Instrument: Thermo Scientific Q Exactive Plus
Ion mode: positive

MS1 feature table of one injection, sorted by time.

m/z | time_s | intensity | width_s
557.6007 | 633 | 2.8e6 | 4
562.6095 | 633 | 2.8e6 | 4
549.0872 | 633 | 2.8e6 | 4
553.3438 | 633 | 2.6e6 | 4
545.0813 | 633 | 2.5e6 | 4
544.8305 | 633 | 2.2e6 | 4
278.1751 | 633 | 1.4e6 | 5
539.0827 | 633 | 9.9e5 | 6
743.1315 | 633 | 9.9e5 | 4
558.3533 | 633 | 9.7e5 | 4
549.8397 | 633 | 9.0e5 | 3
554.0963 | 633 | 8.9e5 | 4
530.5694 | 633 | 8.9e5 | 5
526.5638 | 633 | 7.0e5 | 5
535.8266 | 633 | 6.7e5 | 6
718.4405 | 633 | 5.2e5 | 6
371.2581 | 635 | 2.3e6 | 4
554.5966 | 635 | 2.3e6 | 6
389.2685 | 635 | 1.5e6 | 5
568.8581 | 635 | 3.4e6 | 4
560.3450 | 635 | 2.9e6 | 4
564.6014 | 635 | 2.9e6 | 4
560.0942 | 635 | 2.9e6 | 3
564.3504 | 635 | 2.7e6 | 3
556.0883 | 635 | 2.5e6 | 4
568.6072 | 635 | 2.5e6 | 4
555.8373 | 635 | 2.4e6 | 3
573.6160 | 635 | 2.3e6 | 4
519.7974 | 635 | 1.1e6 | 6
569.3598 | 635 | 1.1e6 | 3
424.3056 | 635 | 1.0e6 | 4
560.8464 | 635 | 9.4e5 | 3
550.3399 | 635 | 9.4e5 | 6
537.3209 | 635 | 9.1e5 | 6
565.1031 | 635 | 9.0e5 | 4
541.5764 | 635 | 8.8e5 | 5
546.0832 | 635 | 8.8e5 | 5
548.2986 | 635 | 8.5e5 | 8
576.6930 | 635 | 8.3e5 | 6
550.0892 | 635 | 8.3e5 | 6
